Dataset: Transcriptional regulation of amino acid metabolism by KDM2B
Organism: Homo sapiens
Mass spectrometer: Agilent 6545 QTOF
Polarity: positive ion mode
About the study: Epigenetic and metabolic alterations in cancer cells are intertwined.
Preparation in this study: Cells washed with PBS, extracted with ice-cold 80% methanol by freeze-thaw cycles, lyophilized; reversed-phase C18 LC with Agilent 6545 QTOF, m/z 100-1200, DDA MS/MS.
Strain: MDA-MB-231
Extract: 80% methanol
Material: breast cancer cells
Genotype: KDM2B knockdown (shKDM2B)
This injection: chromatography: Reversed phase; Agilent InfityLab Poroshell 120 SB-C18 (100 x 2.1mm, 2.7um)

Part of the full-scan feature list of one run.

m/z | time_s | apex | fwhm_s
815.083 | 102 | 4.7e5 | 5
508.171 | 102 | 4.7e5 | 5
233.981 | 102 | 4.2e5 | 4
91.039 | 102 | 3.7e5 | 15
362.010 | 102 | 3.7e5 | 6
412.137 | 102 | 3.6e5 | 4
653.126 | 102 | 2.9e5 | 6
668.085 | 102 | 2.1e5 | 7
966.220 | 102 | 1.5e5 | 5
221.982 | 103 | 1.2e6 | 8
101.003 | 103 | 1.2e6 | 5
198.037 | 103 | 1.0e6 | 7
158.044 | 103 | 7.8e5 | 5
659.137 | 103 | 6.7e5 | 4
473.136 | 103 | 6.4e5 | 4
143.034 | 103 | 6.0e5 | 23
379.128 | 103 | 3.5e5 | 3
207.966 | 103 | 3.2e5 | 9
292.075 | 103 | 2.5e5 | 5
392.041 | 103 | 1.9e5 | 6
287.244 | 103 | 1.7e5 | 14
80.025 | 104 | 7.0e5 | 5
368.148 | 104 | 8.0e5 | 4
282.119 | 104 | 5.8e5 | 3
229.154 | 104 | 3.4e5 | 12
87.027 | 104 | 3.2e5 | 3
231.097 | 104 | 2.9e5 | 5
302.121 | 104 | 2.9e5 | 5
131.034 | 104 | 2.8e5 | 4
374.035 | 104 | 1.8e5 | 3
203.052 | 104 | 1.6e5 | 12
241.079 | 105 | 1.1e6 | 4
169.035 | 105 | 9.3e5 | 4
365.112 | 105 | 4.7e5 | 5
286.139 | 105 | 2.9e5 | 5
657.051 | 105 | 1.8e5 | 3
250.037 | 106 | 6.8e5 | 9
529.984 | 106 | 5.1e5 | 13
196.180 | 106 | 3.7e5 | 5
206.102 | 106 | 2.5e5 | 7
283.263 | 106 | 2.1e5 | 288
269.283 | 106 | 2.1e5 | 64
544.082 | 106 | 2.1e5 | 3
384.142 | 106 | 1.7e5 | 5
608.087 | 106 | 1.6e5 | 12
225.622 | 106 | 5.3e5 | 3
450.236 | 106 | 3.7e5 | 3
342.085 | 106 | 3.7e5 | 3
264.154 | 106 | 3.0e5 | 6
181.108 | 106 | 1.8e5 | 3
375.198 | 106 | 1.7e5 | 4
168.049 | 107 | 1.3e6 | 8
322.105 | 107 | 7.2e5 | 6
201.086 | 107 | 3.5e5 | 6
174.127 | 107 | 2.6e5 | 34
144.605 | 107 | 2.2e5 | 3
200.932 | 107 | 1.5e5 | 15
235.169 | 107 | 1.5e5 | 20
167.056 | 108 | 1.6e6 | 8
189.123 | 108 | 1.5e6 | 4
236.997 | 108 | 1.3e6 | 6
233.113 | 108 | 6.1e5 | 5
136.953 | 108 | 2.9e5 | 8
483.990 | 108 | 2.8e5 | 18
113.060 | 108 | 1.8e5 | 15
147.028 | 108 | 1.5e6 | 6
139.002 | 108 | 1.3e6 | 6
407.042 | 108 | 9.0e5 | 5
405.208 | 108 | 8.8e5 | 4
157.013 | 108 | 6.4e5 | 6
160.144 | 108 | 5.4e5 | 5
230.990 | 108 | 4.5e5 | 6
366.096 | 108 | 4.0e5 | 5
429.025 | 108 | 3.3e5 | 4
224.614 | 108 | 3.1e5 | 3
292.959 | 108 | 2.6e5 | 7
276.986 | 108 | 2.5e5 | 7
111.008 | 109 | 5.6e5 | 6
344.090 | 109 | 5.6e5 | 5
255.080 | 109 | 4.3e5 | 6
509.155 | 109 | 4.2e5 | 5
238.091 | 109 | 2.3e5 | 3
422.035 | 109 | 1.8e5 | 14
437.972 | 109 | 1.5e5 | 5
175.090 | 110 | 1.5e6 | 29
133.079 | 110 | 9.6e5 | 40
187.126 | 110 | 6.1e5 | 30
291.950 | 110 | 5.1e5 | 7
291.082 | 110 | 4.3e5 | 6
120.981 | 110 | 4.0e5 | 17
245.076 | 110 | 2.8e5 | 6
89.079 | 110 | 2.0e5 | 12
208.063 | 110 | 1.8e5 | 3
267.100 | 111 | 1.4e6 | 4
304.113 | 111 | 5.2e5 | 4
281.116 | 111 | 2.6e5 | 3
251.085 | 111 | 1.8e5 | 3
234.097 | 111 | 1.6e5 | 6
248.148 | 111 | 8.6e5 | 4
104.107 | 111 | 4.0e5 | 6
302.134 | 111 | 1.5e5 | 9
155.081 | 112 | 8.0e5 | 4
303.184 | 112 | 5.6e5 | 5
110.060 | 112 | 3.7e5 | 45
125.071 | 112 | 3.4e5 | 4
492.125 | 113 | 1.5e6 | 6
436.148 | 113 | 5.7e5 | 5
119.085 | 113 | 3.9e5 | 29
327.007 | 113 | 2.5e5 | 33
149.012 | 113 | 2.0e5 | 8
514.108 | 113 | 1.7e5 | 5
500.116 | 113 | 1.6e5 | 6
161.969 | 113 | 1.6e5 | 10
134.060 | 113 | 9.2e5 | 4
154.086 | 113 | 7.7e5 | 4
606.919 | 113 | 6.6e5 | 14
137.045 | 113 | 5.2e5 | 3
118.979 | 113 | 2.8e5 | 30
209.096 | 113 | 2.3e5 | 4
223.074 | 113 | 2.2e5 | 4
141.091 | 113 | 1.7e5 | 28
187.007 | 113 | 1.7e5 | 8
198.710 | 113 | 1.6e5 | 25
213.091 | 113 | 1.6e5 | 3
278.572 | 114 | 3.8e5 | 6
167.971 | 114 | 3.1e5 | 5
195.081 | 114 | 1.8e5 | 4
310.095 | 115 | 1.1e6 | 7
202.180 | 115 | 4.2e5 | 4
290.134 | 115 | 2.4e5 | 5
186.058 | 115 | 5.0e5 | 5
129.102 | 115 | 4.2e5 | 5
172.152 | 115 | 3.9e5 | 7
158.153 | 115 | 3.3e5 | 4
107.070 | 115 | 3.0e5 | 6
200.175 | 115 | 2.2e5 | 3
139.086 | 115 | 2.1e5 | 3
314.083 | 116 | 1.3e6 | 7
423.117 | 116 | 2.6e5 | 6
199.180 | 116 | 2.4e5 | 71
215.139 | 116 | 2.0e5 | 16
96.042 | 117 | 1.2e6 | 5
205.003 | 117 | 2.0e5 | 6
197.006 | 117 | 1.7e5 | 6
111.044 | 117 | 1.9e5 | 231
360.139 | 117 | 1.9e5 | 6
175.107 | 118 | 1.5e6 | 4
410.116 | 118 | 8.5e5 | 4
168.005 | 118 | 6.2e5 | 5
404.014 | 118 | 3.9e5 | 5
539.160 | 118 | 3.6e5 | 3
343.044 | 118 | 3.3e5 | 6
232.012 | 118 | 3.2e5 | 8
262.001 | 118 | 3.0e5 | 7
358.008 | 118 | 2.8e5 | 5
246.028 | 118 | 2.2e5 | 8
390.034 | 118 | 2.1e5 | 6
313.011 | 118 | 1.9e5 | 3
315.011 | 118 | 1.7e5 | 3
487.051 | 118 | 1.7e5 | 4
792.288 | 118 | 1.5e5 | 3
187.107 | 119 | 1.2e6 | 3
797.244 | 119 | 1.2e6 | 3
229.974 | 119 | 9.0e5 | 8
303.056 | 119 | 8.2e5 | 6
523.997 | 119 | 5.8e5 | 30
359.016 | 119 | 5.0e5 | 6
274.971 | 119 | 4.1e5 | 8
190.107 | 119 | 3.4e5 | 3
265.084 | 119 | 2.2e5 | 3
442.053 | 119 | 2.0e5 | 5
813.217 | 119 | 2.0e5 | 3
689.955 | 119 | 2.0e5 | 6
361.171 | 119 | 1.8e5 | 4
139.050 | 120 | 8.6e5 | 4
209.138 | 120 | 5.3e5 | 5
246.144 | 120 | 2.3e5 | 5
417.270 | 120 | 2.0e5 | 6
291.118 | 120 | 1.8e5 | 4
260.992 | 120 | 9.3e5 | 8
204.134 | 120 | 6.6e5 | 4
440.096 | 120 | 3.8e5 | 10
420.197 | 120 | 1.6e5 | 7
184.057 | 121 | 1.1e6 | 3
208.063 | 121 | 7.4e5 | 5
198.209 | 121 | 5.6e5 | 56
446.084 | 121 | 3.9e5 | 8
334.049 | 121 | 3.5e5 | 3
181.053 | 122 | 2.7e5 | 5
178.086 | 122 | 2.8e5 | 7
319.113 | 123 | 2.1e5 | 4
341.095 | 123 | 1.9e5 | 3
380.111 | 124 | 5.1e5 | 6
265.111 | 124 | 2.0e5 | 22
326.056 | 124 | 5.0e5 | 7
297.108 | 124 | 2.8e5 | 5
587.036 | 124 | 2.6e5 | 6
335.042 | 124 | 2.5e5 | 7
323.090 | 124 | 2.3e5 | 6
288.987 | 124 | 1.7e5 | 6
